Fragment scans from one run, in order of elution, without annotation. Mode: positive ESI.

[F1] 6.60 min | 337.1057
97.063 8
210.948 11
261.060 10
261.111 9
264.049 8
285.143 8
291.115 15
316.891 8
327.089 8
337.105 100

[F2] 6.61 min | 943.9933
185.137 19
212.014 17
258.062 22
510.572 17
587.850 17
627.558 28
634.760 16
732.482 17
831.066 19
943.980 100

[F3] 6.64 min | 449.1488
197.014 5
227.066 6
289.124 5
337.022 43
338.026 9
355.032 5
393.087 100
394.091 12
395.105 6
449.146 32

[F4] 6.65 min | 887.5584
133.099 18
163.157 14
341.304 66
602.797 15
606.372 23
617.091 18
627.534 100
628.534 44
726.617 16
843.982 18

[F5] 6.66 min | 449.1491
163.015 6
175.016 4
197.013 4
227.064 4
337.022 38
393.085 100
394.088 16
395.093 5
412.096 4
449.150 27

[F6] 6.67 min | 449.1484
89.064 5
163.015 9
229.071 5
279.127 5
337.020 38
338.021 7
393.088 100
394.086 18
411.246 5
449.153 27

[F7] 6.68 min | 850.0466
206.165 6
299.924 7
319.935 14
328.963 6
389.918 6
675.979 7
808.001 100
809.013 14
809.999 10
850.042 11

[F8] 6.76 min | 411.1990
93.071 13
124.962 10
171.015 11
222.985 12
273.177 13
312.092 13
334.140 12
350.662 12
390.172 11
411.201 100

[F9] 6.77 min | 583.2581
99.044 11
209.108 8
236.101 6
293.128 8
297.124 33
357.178 7
413.204 7
450.963 6
498.936 7
583.256 100

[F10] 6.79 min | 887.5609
105.070 17
265.160 15
341.309 50
395.310 25
538.864 20
627.542 100
628.540 39
843.981 18
885.488 15
886.048 17

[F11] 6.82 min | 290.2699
88.080 15
103.056 12
150.131 11
231.089 11
236.108 13
242.246 41
243.248 16
255.018 11
288.288 31
290.270 100

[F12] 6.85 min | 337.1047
136.935 15
144.994 15
214.998 17
263.220 15
275.156 15
296.252 17
314.159 17
330.942 17
335.185 16
337.106 100

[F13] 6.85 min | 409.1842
83.089 14
123.047 10
155.020 12
193.090 10
262.914 10
312.989 12
317.970 12
321.136 16
355.099 10
409.183 100

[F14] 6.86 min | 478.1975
249.139 7
271.105 7
292.056 8
297.125 39
317.938 7
331.219 7
343.114 9
450.203 7
451.219 7
478.197 100

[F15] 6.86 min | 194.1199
109.958 14
132.932 15
133.088 16
138.069 14
151.948 43
166.130 14
170.916 15
171.957 14
177.148 14
194.122 100

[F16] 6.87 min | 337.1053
143.001 13
167.104 12
193.082 12
208.051 11
217.068 14
231.055 11
303.025 12
331.211 12
335.233 11
337.110 100

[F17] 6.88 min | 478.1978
202.947 20
297.125 32
298.134 19
342.162 22
379.185 18
386.869 18
450.201 43
460.185 45
476.149 21
478.194 100

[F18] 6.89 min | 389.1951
129.053 7
147.060 8
149.060 11
167.069 10
195.066 11
223.140 8
241.065 13
297.132 23
343.214 9
389.193 100

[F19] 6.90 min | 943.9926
135.117 16
172.991 17
204.084 15
220.877 16
314.916 16
379.980 16
411.300 15
850.212 19
941.503 25
943.988 100

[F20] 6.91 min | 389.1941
147.062 5
195.068 26
223.061 10
231.089 5
239.058 8
241.073 31
285.114 4
297.130 8
360.994 5
389.194 100

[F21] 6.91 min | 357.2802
81.071 30
95.087 25
126.026 16
135.115 22
147.115 20
168.064 21
195.140 33
211.148 18
271.834 15
357.278 100

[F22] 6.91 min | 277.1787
115.077 70
149.032 100
149.132 74
151.109 67
157.008 91
201.045 89
202.012 69
217.119 70
232.931 72
252.036 70

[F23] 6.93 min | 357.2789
81.069 18
133.062 19
135.118 29
149.135 35
153.054 16
175.150 17
193.970 15
259.169 19
355.263 31
357.278 100

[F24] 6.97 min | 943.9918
95.053 17
177.113 17
194.092 18
195.128 18
247.135 19
264.268 20
296.942 18
411.190 19
562.607 16
944.000 100

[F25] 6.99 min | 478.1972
210.116 7
297.121 28
298.126 8
326.064 7
343.139 7
450.202 23
451.207 11
460.180 17
462.202 8
478.199 100

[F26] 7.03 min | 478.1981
265.122 10
294.167 10
302.133 12
303.134 13
370.053 11
377.080 11
393.276 13
450.213 20
451.205 13
478.197 100

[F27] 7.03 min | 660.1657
472.137 34
496.132 30
531.149 29
543.173 32
560.147 33
572.148 29
574.156 31
619.164 27
632.174 79
660.169 100

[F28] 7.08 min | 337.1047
164.074 14
283.073 15
284.076 13
286.110 19
289.997 16
297.008 13
324.125 21
328.086 14
335.222 42
337.103 100

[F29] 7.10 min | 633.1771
183.100 15
294.869 15
344.177 22
459.125 32
473.143 25
487.123 17
573.164 21
573.272 19
631.036 22
633.178 100

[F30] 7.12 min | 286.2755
86.061 27
104.072 16
117.095 12
212.048 13
224.789 12
258.003 14
268.268 82
270.287 17
275.166 17
286.274 100

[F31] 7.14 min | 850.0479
119.086 11
135.081 4
415.210 9
416.213 4
437.194 100
438.197 21
439.199 6
808.003 14
809.015 3
850.045 3

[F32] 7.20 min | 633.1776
472.131 16
496.123 15
499.114 17
500.130 30
501.137 23
573.142 21
588.174 24
590.153 16
596.667 17
633.177 100

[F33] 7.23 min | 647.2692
230.873 21
271.148 39
299.141 32
300.145 18
409.153 18
484.129 20
624.178 37
624.681 19
644.998 18
647.263 100

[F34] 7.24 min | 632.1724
498.149 35
500.135 44
501.121 41
513.153 37
530.613 28
571.177 32
573.162 48
574.157 42
590.167 34
632.171 100

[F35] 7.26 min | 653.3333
311.168 22
321.247 21
397.139 26
434.892 20
477.294 47
547.944 20
613.125 24
620.977 22
633.184 100
633.676 25

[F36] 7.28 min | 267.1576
85.065 14
133.084 9
208.102 8
221.112 10
232.140 9
238.953 14
242.876 12
245.072 12
247.049 9
267.159 100

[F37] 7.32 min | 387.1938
83.048 12
84.046 10
175.017 100
231.078 17
275.061 19
319.087 9
331.129 98
332.133 22
378.092 10
387.196 79

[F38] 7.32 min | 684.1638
498.146 14
521.151 27
522.135 29
539.147 19
558.172 18
594.175 21
646.146 20
656.165 100
657.182 42
658.178 20

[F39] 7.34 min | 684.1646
151.944 12
498.149 16
521.139 25
594.174 18
616.185 14
620.157 9
655.192 12
656.171 100
657.168 47
671.671 10

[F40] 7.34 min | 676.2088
498.150 32
499.150 10
557.164 36
558.164 17
614.179 10
616.174 100
617.181 47
656.172 13
657.171 8
674.132 8

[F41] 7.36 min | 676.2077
497.140 10
498.150 35
499.156 16
557.162 51
558.168 13
614.178 10
616.178 100
617.176 31
618.183 12
656.164 16

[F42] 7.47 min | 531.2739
117.078 2
118.086 14
119.087 100
120.089 7
133.066 10
135.082 4
143.007 3
263.130 12
437.205 3
531.278 8

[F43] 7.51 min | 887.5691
81.071 13
135.078 14
342.308 13
422.136 15
437.192 16
627.534 100
628.548 30
629.547 35
740.401 13
885.541 20

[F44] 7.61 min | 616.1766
497.145 11
498.148 42
499.151 23
513.135 9
557.163 37
558.167 14
572.151 24
573.148 10
614.162 55
616.179 100

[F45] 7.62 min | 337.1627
132.890 2
139.009 2
189.129 2
207.038 2
233.155 1
234.917 1
275.022 1
281.099 3
288.146 2
337.161 100

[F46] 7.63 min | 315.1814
125.025 44
126.027 4
139.040 8
149.059 3
167.035 100
168.037 7
169.046 4
185.045 22
241.108 12
297.176 4

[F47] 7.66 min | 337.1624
149.946 3
156.093 3
161.133 3
193.061 4
199.027 3
263.018 3
294.058 3
295.121 4
335.218 7
337.162 100

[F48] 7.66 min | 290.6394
86.097 44
104.111 100
124.999 38
128.063 37
140.014 34
154.944 34
167.048 39
184.075 50
216.976 40
258.040 40

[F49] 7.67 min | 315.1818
125.024 59
139.041 21
149.060 22
167.034 100
168.004 9
168.040 16
169.048 18
183.094 8
185.046 13
241.107 10

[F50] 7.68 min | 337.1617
157.019 22
177.031 22
208.098 29
249.077 21
271.130 23
293.234 20
295.015 26
331.218 23
335.221 35
337.160 100

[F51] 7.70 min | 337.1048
83.087 5
174.988 6
229.119 5
239.142 5
293.322 5
294.891 5
300.146 5
309.036 6
335.262 5
337.106 100

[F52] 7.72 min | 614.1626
483.127 32
485.142 18
498.147 52
499.160 17
527.141 16
528.153 26
557.164 39
558.162 19
572.153 20
614.165 100

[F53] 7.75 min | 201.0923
96.091 5
135.948 5
145.081 5
145.102 42
146.111 9
165.006 9
173.097 100
174.100 11
187.977 6
201.091 64

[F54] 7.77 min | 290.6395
104.109 18
136.930 14
145.103 24
162.948 16
173.097 100
180.959 12
184.076 40
201.093 54
240.102 11
282.138 16

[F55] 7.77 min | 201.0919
127.039 5
132.057 4
145.102 42
146.961 6
155.085 8
168.095 4
172.120 4
173.097 100
186.151 5
201.089 50

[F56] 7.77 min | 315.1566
85.105 4
149.061 26
172.104 6
208.036 5
224.004 4
225.043 6
250.082 5
281.044 5
293.070 5
315.156 100

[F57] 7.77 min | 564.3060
86.098 18
104.108 89
146.982 16
184.075 19
341.183 13
505.233 58
506.240 23
561.297 35
561.796 24
564.303 100

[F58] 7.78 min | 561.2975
104.108 100
146.984 17
180.958 9
184.075 22
341.179 14
342.180 9
349.135 9
505.233 54
506.235 12
561.297 72

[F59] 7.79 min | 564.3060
146.984 9
240.098 8
256.244 9
490.738 9
505.231 16
507.244 11
516.508 7
561.296 9
562.300 8
564.305 100

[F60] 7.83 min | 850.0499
104.106 5
184.074 5
248.916 6
319.934 5
437.192 6
516.321 5
807.997 100
809.003 27
848.527 8
850.049 12

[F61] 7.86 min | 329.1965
81.070 10
109.066 23
135.046 5
137.061 5
151.036 6
153.057 25
181.051 100
182.051 11
199.060 25
255.122 12

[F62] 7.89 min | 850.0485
175.987 5
177.113 6
246.922 7
399.198 5
675.983 14
807.910 5
808.001 100
809.001 15
810.005 8
850.036 17

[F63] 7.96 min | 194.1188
135.046 43
136.063 15
137.992 21
151.949 22
153.946 18
165.009 13
169.966 13
177.968 15
185.024 15
194.120 100

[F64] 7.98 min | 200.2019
111.082 6
117.117 7
119.019 5
123.087 7
127.039 13
165.068 12
173.011 5
181.081 7
197.125 6
200.201 100

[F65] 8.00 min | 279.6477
86.098 41
104.108 20
112.992 13
125.000 24
136.931 14
180.957 11
181.030 10
184.073 69
198.969 10
240.101 100

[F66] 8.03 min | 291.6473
86.095 20
105.073 15
125.000 28
136.929 17
154.941 13
171.035 15
180.963 17
181.027 22
184.072 56
240.099 100

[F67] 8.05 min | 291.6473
120.088 22
124.999 48
166.059 34
169.071 30
184.076 100
193.058 28
211.949 24
228.984 33
240.098 90
284.134 25

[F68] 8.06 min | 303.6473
86.098 26
125.001 23
135.123 24
136.930 29
184.074 33
240.099 61
243.135 25
254.290 24
284.295 100
285.299 23

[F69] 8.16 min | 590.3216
104.108 85
146.981 22
367.193 12
385.276 10
531.245 62
532.257 12
587.312 17
587.818 17
588.305 10
590.322 100

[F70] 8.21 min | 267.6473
86.098 13
104.108 11
118.921 10
125.001 22
162.949 13
166.065 10
180.959 9
184.075 100
198.974 9
240.101 75

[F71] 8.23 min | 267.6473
81.071 8
86.098 17
118.922 14
136.932 16
154.942 9
162.951 7
184.074 100
185.072 12
216.981 9
240.102 57

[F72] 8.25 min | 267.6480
86.097 24
98.987 15
112.993 23
125.003 36
136.054 14
162.946 13
184.074 78
210.967 11
239.846 10
240.101 100

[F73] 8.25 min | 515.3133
104.107 88
125.000 37
146.983 69
184.075 100
258.112 21
259.129 17
313.274 76
459.247 99
481.301 18
515.314 73

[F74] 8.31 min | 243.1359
81.075 12
153.025 11
154.942 10
183.175 10
192.115 11
207.042 10
218.031 11
221.020 12
239.995 10
243.137 100

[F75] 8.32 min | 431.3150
97.066 19
177.129 18
184.081 15
201.165 35
327.143 17
386.196 16
395.295 69
413.296 27
414.308 16
431.315 100

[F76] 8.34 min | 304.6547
112.992 65
125.000 57
162.944 38
166.071 40
212.239 44
240.097 100
273.015 48
282.074 41
296.138 46
301.102 40

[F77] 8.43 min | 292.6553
86.098 28
112.992 30
118.919 26
124.999 48
136.932 27
149.012 22
154.939 18
180.953 19
184.073 100
240.108 30

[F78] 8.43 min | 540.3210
104.108 76
146.985 32
184.071 88
240.102 25
339.296 43
485.263 27
498.488 24
507.499 41
537.265 14
540.320 100

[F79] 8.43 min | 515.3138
89.061 7
104.108 100
109.100 7
146.983 9
184.073 21
280.158 6
313.269 11
459.248 58
484.837 7
515.312 41

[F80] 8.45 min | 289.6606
104.108 20
108.895 16
118.920 15
125.000 31
131.001 21
184.070 45
240.101 100
256.011 34
277.984 14
288.159 14

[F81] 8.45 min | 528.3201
86.100 14
104.109 40
184.076 100
185.079 35
186.080 47
387.293 18
518.329 12
525.370 28
526.359 14
528.320 93

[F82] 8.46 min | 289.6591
104.107 77
112.992 25
172.953 27
175.034 25
184.073 35
196.930 28
240.100 100
251.115 26
260.132 27
277.156 62

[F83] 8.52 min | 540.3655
86.099 8
104.109 20
125.001 15
184.073 21
495.272 7
498.493 20
498.688 7
502.250 8
507.496 29
540.366 100

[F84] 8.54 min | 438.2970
89.060 13
155.011 33
266.285 51
267.291 31
284.302 23
331.133 14
349.660 14
364.263 20
420.292 37
438.303 100

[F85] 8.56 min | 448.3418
79.056 3
85.031 8
95.085 3
131.085 3
144.102 6
183.026 3
290.168 4
357.230 3
377.181 4
448.342 100

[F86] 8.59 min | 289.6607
107.088 21
160.949 20
184.073 36
188.923 30
196.925 27
237.991 35
240.100 100
254.009 24
256.002 41
280.138 29

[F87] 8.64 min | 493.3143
104.108 14
123.118 3
124.998 3
184.075 37
258.109 2
279.129 3
313.276 2
475.296 3
478.329 9
493.313 100

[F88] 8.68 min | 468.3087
132.964 30
190.849 22
295.236 22
296.957 33
314.955 25
327.294 100
328.289 28
371.174 22
407.254 25
468.314 67

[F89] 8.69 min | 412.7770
119.089 27
125.004 32
187.107 22
257.185 20
269.177 25
319.195 61
337.206 100
338.202 33
371.184 23
375.185 23

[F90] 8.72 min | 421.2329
146.983 9
167.103 4
184.072 5
210.090 5
221.055 6
256.050 4
268.999 4
321.150 10
321.192 4
421.234 100

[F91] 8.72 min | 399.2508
98.986 21
101.097 39
143.008 19
199.077 97
299.167 100
304.999 18
337.204 38
339.220 26
341.189 24
399.249 81

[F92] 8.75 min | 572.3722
89.062 29
104.111 50
133.086 27
184.075 100
205.145 35
284.018 31
337.211 68
496.960 30
555.367 33
572.380 72

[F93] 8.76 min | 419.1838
115.038 12
136.935 13
164.065 12
208.858 11
241.082 13
335.167 18
359.145 11
361.285 12
401.228 13
419.184 100

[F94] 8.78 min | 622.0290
184.075 3
223.936 2
227.924 4
267.943 4
271.931 2
287.952 3
288.934 2
289.943 6
540.011 12
622.029 100

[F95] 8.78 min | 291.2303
141.014 12
184.072 10
192.049 9
203.061 9
223.119 10
228.979 9
239.932 11
253.943 9
278.154 11
291.228 100

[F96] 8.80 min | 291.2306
111.047 13
112.086 14
118.920 11
131.004 11
139.010 28
184.076 18
200.844 10
245.104 10
278.928 12
291.228 100

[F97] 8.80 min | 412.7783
86.097 19
125.000 12
163.012 12
165.020 10
184.072 13
320.200 12
337.207 100
338.207 11
355.220 12
371.661 10

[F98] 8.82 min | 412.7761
86.098 12
165.084 12
283.122 9
319.192 39
320.197 12
337.205 100
338.203 16
342.120 10
355.212 31
359.252 10

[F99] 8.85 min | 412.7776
124.999 11
163.016 12
319.195 38
337.207 100
338.211 11
355.219 16
356.214 10
367.201 17
410.246 11
412.779 15

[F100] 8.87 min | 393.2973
89.060 12
97.064 11
111.081 12
123.042 15
150.140 14
236.940 11
251.046 18
370.149 17
391.338 12
393.303 100

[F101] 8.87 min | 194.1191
80.946 9
82.014 11
83.097 9
125.040 14
135.048 40
136.048 18
151.950 8
152.938 8
170.946 8
194.118 100

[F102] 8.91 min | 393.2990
99.076 10
154.008 10
156.957 9
211.008 10
261.148 9
315.165 10
371.268 16
381.256 11
391.243 10
393.296 100

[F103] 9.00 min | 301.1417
86.098 19
104.105 11
124.999 33
162.946 16
180.957 16
181.026 16
184.073 44
240.098 100
241.103 15
301.140 14

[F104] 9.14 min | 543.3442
86.098 17
104.108 100
146.982 19
162.949 12
184.073 8
341.305 21
487.279 85
488.281 8
506.360 14
543.344 98

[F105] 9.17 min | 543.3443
86.097 13
104.108 76
146.983 10
162.947 6
341.306 16
487.279 64
488.281 12
506.362 8
513.806 7
543.344 100

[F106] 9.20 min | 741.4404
89.062 2
104.107 4
184.074 7
205.102 2
227.092 2
287.149 2
737.505 3
738.495 5
739.481 2
741.440 100

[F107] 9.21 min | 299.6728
95.083 39
111.080 44
112.993 84
115.112 33
181.163 100
184.074 68
199.169 80
227.164 39
280.206 36
296.058 40

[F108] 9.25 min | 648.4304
89.062 10
90.066 8
103.077 8
121.065 11
147.076 7
184.072 31
233.189 27
271.149 9
603.408 8
648.431 100

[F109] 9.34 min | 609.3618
125.004 8
133.086 9
184.074 16
239.104 8
309.270 7
359.252 8
412.770 10
606.419 12
607.375 10
609.359 100

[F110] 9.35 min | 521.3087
104.108 19
125.000 5
162.948 2
166.064 3
184.075 49
341.308 2
409.188 2
506.359 3
519.325 2
521.308 100

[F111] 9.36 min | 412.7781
86.098 38
319.195 31
323.226 16
337.207 100
338.214 16
355.210 16
359.245 16
371.271 30
371.766 24
380.265 31

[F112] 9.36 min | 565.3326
89.060 5
124.999 4
147.104 4
177.114 5
245.145 4
337.198 6
497.383 4
562.634 4
563.392 4
565.338 100

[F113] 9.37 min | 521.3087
86.096 3
104.107 17
125.002 4
184.074 54
185.074 3
497.534 2
498.492 4
506.362 6
507.367 2
521.307 100

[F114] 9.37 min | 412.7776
86.099 10
180.957 8
184.075 14
319.195 28
320.199 12
337.206 100
341.238 17
359.241 11
371.773 21
412.782 14

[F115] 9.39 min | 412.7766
86.095 15
125.000 19
163.013 30
184.074 30
319.199 41
337.206 100
338.212 37
339.210 24
341.234 21
371.261 22

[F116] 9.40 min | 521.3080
104.109 30
125.002 13
184.075 100
185.080 10
341.311 10
413.277 5
435.265 5
506.358 9
518.387 5
521.312 76

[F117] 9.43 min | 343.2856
86.098 37
113.132 16
123.084 15
175.116 18
184.074 49
213.088 15
222.183 16
226.106 18
264.269 52
341.263 100

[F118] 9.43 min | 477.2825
123.047 5
137.007 4
155.953 5
185.900 4
225.153 5
289.191 6
358.694 4
474.349 11
475.267 5
477.283 100

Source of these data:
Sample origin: Mus musculus
Instrument: maXis 4G
Preparation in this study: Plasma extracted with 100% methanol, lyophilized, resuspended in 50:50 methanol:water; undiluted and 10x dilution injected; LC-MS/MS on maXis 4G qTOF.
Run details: setting: specific-pathogen-free; material: portal vein blood plasma; dose: undiluted; extract: methanol
Title: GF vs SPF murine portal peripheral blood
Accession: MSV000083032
